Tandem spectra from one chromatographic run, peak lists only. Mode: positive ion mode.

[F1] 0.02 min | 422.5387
- +++ (above 33% of base peak): 131.0019 / 149.0128 / 167.0206
- ++ (8-33%): 98.9768 / 221.0322

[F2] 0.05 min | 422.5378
- +++ (above 33% of base peak): 131.0012 / 149.0132
- ++ (8-33%): 79.8968 / 167.0231 / 203.0236

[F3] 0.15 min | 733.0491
- +++ (above 33% of base peak): 149.0116 / 622.0284 / 644.0129
- ++ (8-33%): 131.0003 / 167.0192 / 377.0186 / 602.0148 / 623.0372 / 643.8874 / 645.0140
- + (below 8%): 115.0358

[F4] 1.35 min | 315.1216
- +++ (above 33% of base peak): 149.0583
- ++ (8-33%): 105.0333 / 149.0132 / 150.0637 / 167.0253
- + (below 8%): 131.0014 / 239.0438

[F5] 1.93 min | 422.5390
- +++ (above 33% of base peak): 131.0006 / 149.0112 / 167.0225
- ++ (8-33%): 112.9913

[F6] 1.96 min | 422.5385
- +++ (above 33% of base peak): 130.9998 / 149.0116 / 167.0221
- ++ (8-33%): 98.9754 / 185.0240 / 223.0852 / 331.9503 / 393.9742

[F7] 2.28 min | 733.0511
- +++ (above 33% of base peak): 131.0013 / 377.0136 / 622.0334 / 644.0073
- ++ (8-33%): 149.0111 / 167.0215 / 457.9595 / 623.0258 / 645.0173

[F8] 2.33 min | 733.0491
- +++ (above 33% of base peak): 377.0205 / 622.0267 / 644.0112
- ++ (8-33%): 115.0365 / 130.9995 / 149.0128 / 167.0216 / 386.0262 / 602.0262 / 621.9706 / 623.0319 / 645.0157
- + (below 8%): 378.0206

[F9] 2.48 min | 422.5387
- +++ (above 33% of base peak): 130.9991 / 149.0118 / 167.0230
- ++ (8-33%): 245.9413

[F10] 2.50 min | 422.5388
- +++ (above 33% of base peak): 131.0007 / 149.0112
- ++ (8-33%): 167.0193 / 297.9883 / 413.9857

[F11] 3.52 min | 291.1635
- +++ (above 33% of base peak): 131.1285 / 157.1086 / 278.0581
- ++ (8-33%): 114.1022 / 147.0414 / 201.0552 / 207.0810 / 235.0754 / 236.0764 / 262.0624 / 263.0695 / 267.0999 / 277.0867 / 279.0609 / 280.0670
- + (below 8%): 115.0885 / 132.1279 / 189.0628 / 208.0871 / 234.0653 / 253.0785 / 264.0708 / 265.0824 / 268.1087 / 281.0724

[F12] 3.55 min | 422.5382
- +++ (above 33% of base peak): 131.0000 / 149.0145 / 163.0734 / 167.0197 / 189.0908
- ++ (8-33%): 107.0497 / 112.9879 / 119.0479 / 137.0599 / 147.0442 / 151.0791 / 161.0586 / 164.0802 / 181.0814 / 207.0988 / 311.1315 / 373.9620 / 393.9699

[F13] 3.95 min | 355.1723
- +++ (above 33% of base peak): 355.1704
- ++ (8-33%): 149.0120
- + (below 8%): 131.0040 / 203.0535

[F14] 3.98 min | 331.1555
- +++ (above 33% of base peak): 149.0591
- ++ (8-33%): 105.0328 / 150.0625
- + (below 8%): 137.0610 / 149.0088 / 253.0764

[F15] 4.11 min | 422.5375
- +++ (above 33% of base peak): 131.0014 / 149.0105
- ++ (8-33%): 98.9756 / 112.9879 / 167.0219 / 202.1069 / 415.9752

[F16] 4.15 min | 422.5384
- +++ (above 33% of base peak): 131.0014 / 149.0136
- ++ (8-33%): 167.0205 / 393.9699

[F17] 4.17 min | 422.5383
- +++ (above 33% of base peak): 131.0006 / 149.0123
- ++ (8-33%): 100.9888 / 167.0222 / 185.0289 / 203.0193

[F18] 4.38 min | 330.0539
- +++ (above 33% of base peak): 149.0585
- ++ (8-33%): 105.0340
- + (below 8%): 149.0162 / 150.0626

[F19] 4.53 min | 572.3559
- +++ (above 33% of base peak): 104.1066 / 184.0730 / 572.3554
- ++ (8-33%): 185.0761
- + (below 8%): 86.0972 / 258.1106 / 534.3098 / 554.3382 / 570.3470

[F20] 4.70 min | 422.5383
- +++ (above 33% of base peak): 131.0006 / 149.0124 / 167.0222
- ++ (8-33%): 112.9886 / 202.1081 / 338.0042 / 393.9716

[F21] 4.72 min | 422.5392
- +++ (above 33% of base peak): 131.0014 / 149.0112 / 167.0224
- ++ (8-33%): 98.9780 / 112.9920 / 130.9747 / 180.9886 / 393.9714

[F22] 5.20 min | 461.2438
- +++ (above 33% of base peak): 369.1952 / 387.2061
- ++ (8-33%): 259.1210 / 269.1035 / 287.1165 / 351.1831 / 352.1859 / 388.2075
- + (below 8%): 247.0716 / 251.0947 / 273.1003 / 288.1252 / 333.1730 / 370.1979 / 371.2021 / 389.2043

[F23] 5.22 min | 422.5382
- +++ (above 33% of base peak): 130.9997 / 149.0104 / 167.0209
- ++ (8-33%): 98.9745 / 393.9676

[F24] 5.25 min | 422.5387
- +++ (above 33% of base peak): 130.9997 / 149.0082 / 167.0223
- ++ (8-33%): 144.0998 / 331.9553 / 393.9677

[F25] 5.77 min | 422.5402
- +++ (above 33% of base peak): 130.9997 / 149.0115 / 167.0229
- ++ (8-33%): 98.9796 / 185.0349

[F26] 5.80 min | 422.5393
- +++ (above 33% of base peak): 131.0011 / 149.0122 / 167.0218
- ++ (8-33%): 112.9902 / 377.0202 / 393.9707

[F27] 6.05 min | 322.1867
- +++ (above 33% of base peak): 209.1509
- ++ (8-33%): 210.1543
- + (below 8%): 127.0731

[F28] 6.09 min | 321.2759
- +++ (above 33% of base peak): 209.1514
- ++ (8-33%): 127.0731 / 210.1551 / 321.2754
- + (below 8%): 139.0710

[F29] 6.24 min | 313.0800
- +++ (above 33% of base peak): 105.0330 / 149.0594
- ++ (8-33%): 131.0008 / 149.0130 / 280.2631
- + (below 8%): 150.0614 / 239.0427 / 298.2716

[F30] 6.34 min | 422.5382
- +++ (above 33% of base peak): 131.0015 / 149.0128 / 167.0214
- ++ (8-33%): 112.9948 / 119.0016 / 365.1143 / 377.0241 / 413.9700

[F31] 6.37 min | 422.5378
- +++ (above 33% of base peak): 131.0025 / 149.0113 / 285.2408
- ++ (8-33%): 98.9782 / 112.9892 / 167.0247 / 204.9685 / 289.9422 / 393.9787

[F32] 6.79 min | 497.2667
- +++ (above 33% of base peak): 457.2333 / 473.1962
- ++ (8-33%): 195.0010 / 337.2064 / 337.2731 / 377.2659 / 439.2202 / 455.1791 / 458.2373 / 474.1993
- + (below 8%): 228.9795 / 314.2779 / 338.2086 / 475.1921

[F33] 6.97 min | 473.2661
- +++ (above 33% of base peak): 313.2735 / 433.2332 / 449.1967
- ++ (8-33%): 195.0038 / 228.9780 / 308.9449 / 314.2756 / 364.9704 / 415.2234 / 434.2345 / 467.2091
- + (below 8%): 120.9656 / 154.9409 / 172.9492 / 210.9644 / 270.9278 / 290.9350 / 326.9559 / 353.2662 / 382.9812 / 431.1921 / 450.2048

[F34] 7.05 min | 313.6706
- +++ (above 33% of base peak): 131.0018 / 149.0596 / 184.0732
- ++ (8-33%): 86.0976 / 104.1066 / 105.0336 / 112.9923 / 124.9997 / 149.0115 / 167.0220 / 167.0435 / 172.9547 / 198.9693 / 210.9656 / 216.9761 / 228.9750
- + (below 8%): 139.0329 / 150.0607 / 154.9408 / 158.0395 / 180.9556 / 239.0500 / 254.9871 / 258.0480 / 296.0570

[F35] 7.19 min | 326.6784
- +++ (above 33% of base peak): 184.0736
- ++ (8-33%): 104.1075 / 112.9904 / 131.0006 / 149.0110 / 162.9453 / 167.0427 / 180.9577 / 198.9674 / 210.9680 / 216.9768 / 228.9758 / 240.0996 / 258.0389
- + (below 8%): 86.0975 / 124.9988 / 136.9271 / 139.0311 / 158.0395 / 163.0116 / 167.0254 / 172.9505 / 185.0765 / 240.0277 / 246.9896 / 281.1575 / 296.0549 / 314.0650

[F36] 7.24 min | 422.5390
- +++ (above 33% of base peak): 131.0018 / 149.0109
- ++ (8-33%): 167.0254 / 365.1088 / 413.9799

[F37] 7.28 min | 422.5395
- +++ (above 33% of base peak): 131.0024 / 149.0130 / 355.2173
- ++ (8-33%): 167.0200 / 307.9875 / 321.1522 / 337.1992 / 351.1987 / 369.1964

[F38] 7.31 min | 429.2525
- +++ (above 33% of base peak): 337.2052 / 355.2154
- ++ (8-33%): 243.0909 / 261.1024 / 319.1933 / 338.2068 / 356.2214 / 373.2208
- + (below 8%): 119.0869 / 320.1989

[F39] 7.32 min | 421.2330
- +++ (above 33% of base peak): 321.1445 / 419.1836 / 421.2350
- ++ (8-33%): 131.0022 / 146.9822 / 149.0115 / 221.0542 / 285.1161
- + (below 8%): 167.0226 / 203.0442 / 322.1446

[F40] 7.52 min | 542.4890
- +++ (above 33% of base peak): 200.1644 / 542.4874
- ++ (8-33%): 326.3065
- + (below 8%): 146.9823 / 151.0070 / 182.1564 / 201.1675 / 487.2815

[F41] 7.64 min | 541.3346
- +++ (above 33% of base peak): 541.3353
- ++ (8-33%): 104.1077 / 487.2812
- + (below 8%): 105.1079 / 146.9814 / 184.0772 / 279.1561 / 339.2190 / 341.3049 / 506.3590 / 507.3575 / 513.8081

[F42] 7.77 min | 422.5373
- +++ (above 33% of base peak): 131.0003 / 149.0109
- ++ (8-33%): 150.0158 / 203.0523 / 331.9555 / 365.1006

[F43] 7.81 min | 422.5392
- +++ (above 33% of base peak): 131.0010 / 149.0140
- ++ (8-33%): 167.0196 / 307.9854 / 331.9563 / 365.1017

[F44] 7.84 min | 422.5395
- +++ (above 33% of base peak): 131.0004 / 149.0104 / 167.0211
- ++ (8-33%): 365.1064 / 393.9713

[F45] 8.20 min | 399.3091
- +++ (above 33% of base peak): 399.3100
- ++ (8-33%): 175.0148 / 231.0775
- + (below 8%): 176.0166

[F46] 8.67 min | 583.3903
- +++ (above 33% of base peak): 583.3938
- ++ (8-33%): 558.0115
- + (below 8%): 186.1432

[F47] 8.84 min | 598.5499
- +++ (above 33% of base peak): 200.1647 / 598.5532
- + (below 8%): 175.1362 / 201.1675 / 365.1094 / 382.3694

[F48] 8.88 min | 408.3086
- +++ (above 33% of base peak): 250.1816

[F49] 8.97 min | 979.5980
- +++ (above 33% of base peak): 979.5972
- + (below 8%): 261.2236 / 335.2584 / 336.2648 / 337.2752 / 338.2780 / 355.2823 / 365.1039 / 615.4963 / 616.4924 / 617.5084 / 683.3657 / 684.3643 / 699.3588 / 817.5379

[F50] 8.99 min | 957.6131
- +++ (above 33% of base peak): 261.2202 / 335.2587 / 337.2744 / 615.4989 / 616.5027
- ++ (8-33%): 243.2115 / 263.2373 / 336.2616 / 338.2782 / 597.4892 / 598.4916
- + (below 8%): 259.2063 / 262.2216 / 317.2480 / 333.2414 / 339.2881 / 353.2677 / 617.5075

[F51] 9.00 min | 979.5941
- +++ (above 33% of base peak): 979.5978
- + (below 8%): 335.2584 / 336.2610 / 337.2668 / 338.2767 / 339.2871 / 353.2685 / 355.2869 / 365.1024 / 373.3010 / 616.5059 / 617.5169 / 683.3622 / 699.3619

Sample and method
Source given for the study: food metagenome
Instrument: maXis
Preparation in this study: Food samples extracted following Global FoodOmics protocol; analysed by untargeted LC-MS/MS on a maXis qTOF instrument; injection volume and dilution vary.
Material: Good Belly Probiotic Juice
Method: dilution 1x
Data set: GFOP - subsets - Qemistree
